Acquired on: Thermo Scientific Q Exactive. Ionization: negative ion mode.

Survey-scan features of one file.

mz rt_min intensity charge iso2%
130.087 9.72 4.9e8 1 -
218.103 9.72 9.4e7 1 1
437.213 9.72 4.0e6 1 3
212.090 9.72 2.6e6 - -
283.164 9.72 1.9e6 1 -
226.075 9.72 1.4e6 1 5
261.182 9.72 1.3e6 1 -
146.082 9.72 1.2e6 1 -
357.109 9.72 6.4e5 1 -
131.084 9.74 1.7e6 1 -
190.037 9.76 5.5e6 1 -
130.040 9.76 5.4e6 1 1
132.867 9.76 1.0e6 - -
218.207 9.76 6.9e5 1 -
218.001 9.76 5.9e5 1 -
116.928 9.76 5.7e5 - -
130.135 9.85 2.9e6 - -
126.905 9.85 1.2e6 - -
253.032 9.95 4.9e5 - -
126.905 10.02 1.4e6 - -
157.098 10.04 5.9e5 1 -
160.061 10.07 1.2e6 1 -
121.029 10.16 2.6e6 - -
126.905 10.16 1.6e6 - -
83.025 10.16 5.9e5 - -
119.947 10.19 5.5e5 - -
116.035 10.23 6.1e5 - -
300.168 10.23 5.0e5 1 -
169.098 10.26 2.4e6 1 -
125.900 10.26 1.2e6 - -
134.864 10.26 6.6e5 - -
268.122 10.28 4.2e6 1 3
212.090 10.28 2.9e6 1 -
119.017 10.28 2.2e6 - -
261.182 10.28 2.0e6 1 -
283.164 10.28 1.8e6 1 -
131.084 10.28 1.6e6 1 -
250.111 10.28 1.6e6 1 3
132.867 10.28 1.2e6 - -
288.076 10.28 8.8e5 1 -
134.866 10.28 4.9e5 - -
130.087 10.30 5.4e8 1 -
226.075 10.30 3.0e6 1 3
293.176 10.30 1.9e6 1 -
115.040 10.30 5.3e5 1 -
359.150 10.30 4.8e5 1 -
114.936 10.32 7.1e5 - -
123.902 10.35 3.1e6 1 32
83.025 10.37 5.4e5 - -
179.038 10.39 8.4e5 - -
119.947 10.46 5.6e5 - -
126.905 10.49 1.5e6 - -
148.043 10.60 2.0e7 1 5
149.047 10.60 1.1e6 1 4
230.047 10.63 5.3e5 1 4
130.040 10.68 5.6e5 - -
180.066 11.41 2.6e7 1 1
146.966 11.41 4.5e6 - -
262.069 11.41 9.2e5 1 -
383.122 11.41 5.9e5 1 -
265.044 11.41 5.5e5 1 -
156.991 11.50 4.7e5 - -
141.017 11.53 9.5e6 1 1
217.003 11.55 7.2e6 1 1
201.025 11.55 2.8e6 1 14
174.992 11.60 8.6e5 1 -
83.025 11.60 6.6e5 - -
128.035 11.62 2.4e6 1 -
298.160 11.65 6.6e6 1 1
196.061 11.65 4.9e6 1 1
361.156 11.65 1.7e6 1 -
174.104 11.65 7.3e5 1 -
116.111 11.65 7.0e5 - -
259.057 11.65 5.5e5 1 -
297.157 11.65 5.1e5 - -
199.969 11.67 5.8e6 1 9
144.030 11.67 9.4e5 1 -
124.007 11.69 3.2e6 - -
357.109 11.72 2.1e6 1 -
400.111 11.72 1.6e6 1 7
116.071 11.74 2.8e8 1 -
293.176 11.74 1.7e6 1 2
117.068 11.74 9.5e5 1 -
123.902 11.76 2.8e6 1 41
94.980 11.76 1.7e6 - -
198.074 11.76 1.4e6 1 -
316.116 11.76 1.3e6 1 4
212.059 11.76 5.2e5 1 -
116.111 11.79 4.0e6 1 -
134.894 11.79 1.6e6 - -
114.936 11.79 7.2e5 - -
136.891 11.79 5.0e5 - -
126.905 11.91 2.5e6 - -
194.906 11.91 6.0e5 - -
116.032 11.95 8.6e5 1 -
83.025 11.98 7.8e5 1 -
235.953 11.98 5.3e5 - -
284.144 12.12 9.7e5 1 -
247.068 12.19 1.4e6 - -
104.034 12.19 4.8e5 - -
248.071 12.21 1.8e7 - -
221.157 12.21 5.5e5 - -
302.155 12.24 1.1e6 1 -
87.027 12.24 7.1e5 - -
116.928 12.26 9.9e5 - -
220.947 12.26 5.6e5 - -
184.997 12.28 1.7e6 - -
89.024 12.28 1.2e6 - -
92.063 12.28 8.3e5 - -
92.006 12.28 6.5e5 - -
244.976 12.28 5.4e5 - -
74.044 12.28 4.7e5 - -
221.053 12.33 5.9e7 1 31
220.049 12.33 4.7e6 - -
222.046 12.33 1.6e6 - -
116.928 12.33 9.2e5 - -
259.076 12.33 5.1e5 - -
366.150 12.35 2.1e6 - -
148.051 12.35 1.5e6 - -
87.027 12.35 1.0e6 - -
76.039 12.35 5.4e5 - -
246.100 12.38 2.3e6 - -
92.006 12.38 1.2e6 - -
244.974 12.38 1.1e6 - -
220.948 12.38 6.6e5 - -
74.003 12.38 6.5e5 - -
186.080 12.38 6.2e5 - -
239.077 12.38 4.7e5 1 -
123.005 12.38 4.6e5 - -
371.159 12.40 2.9e7 1 2
244.094 12.40 8.1e6 - -
89.043 12.40 4.1e6 1 -
183.069 12.40 1.9e6 - -
431.180 12.40 7.9e5 - -
327.100 12.40 6.4e5 - -
185.076 12.42 2.8e8 1 1
245.097 12.42 1.0e8 1 2
92.034 12.42 7.4e7 1 1
74.023 12.42 3.7e7 - -
118.041 12.42 3.6e7 1 1
167.065 12.42 3.2e7 1 1
123.048 12.42 3.2e7 - -
105.038 12.42 2.3e7 - -
184.073 12.42 2.3e7 - -
136.051 12.42 8.6e6 - -
154.062 12.42 6.6e6 - -
90.019 12.42 5.4e6 - -
370.156 12.42 4.3e6 - -
91.031 12.42 3.0e6 - -
166.062 12.42 2.8e6 - -
100.030 12.42 2.5e6 - -
117.038 12.42 2.3e6 - -
122.045 12.42 2.0e6 - -
73.020 12.42 1.6e6 - -
179.056 12.42 1.4e6 1 6
104.034 12.42 1.4e6 - -
89.024 12.42 1.3e6 1 -
231.081 12.42 1.2e6 1 -
565.228 12.42 1.0e6 - -
103.022 12.42 6.2e5 - -
135.048 12.42 6.1e5 - -
102.046 12.42 5.4e5 - -
117.033 12.42 4.8e5 - -
110.045 12.42 4.8e5 - -
153.059 12.42 4.7e5 - -
149.055 12.45 2.0e7 - -
74.999 12.45 1.9e6 - -
131.044 12.45 1.9e6 - -
221.157 12.45 5.6e5 - -
73.029 12.45 5.1e5 - -
76.039 12.47 6.5e5 - -
379.145 12.49 1.4e7 1 2
184.996 12.49 2.9e6 - -
378.142 12.49 2.1e6 - -
92.006 12.49 1.0e6 - -
244.976 12.49 8.9e5 - -
245.221 12.49 6.4e5 - -
378.149 12.52 3.2e6 - -
377.145 12.54 4.6e5 - -
227.087 12.56 4.5e5 - -
165.019 12.59 4.7e5 1 -
222.134 12.66 6.0e5 1 -
265.083 12.70 8.7e5 1 -
105.989 13.02 4.6e5 - -
265.083 13.07 1.0e6 1 -
115.051 13.09 8.8e5 1 -
174.992 13.27 6.2e5 1 -
172.958 13.27 4.9e5 - -
201.025 13.37 1.3e6 1 14
235.953 13.37 6.5e5 - -
359.125 13.41 5.2e5 1 -
203.028 13.44 1.3e6 1 -
146.966 13.46 2.3e6 - -
304.134 13.46 2.1e6 1 2
259.091 13.46 1.5e6 1 -
200.054 13.46 8.0e5 - -
131.035 13.46 5.9e5 1 -
334.063 13.46 5.0e5 - -
118.051 13.49 3.5e7 1 -
123.902 13.49 2.0e6 - -
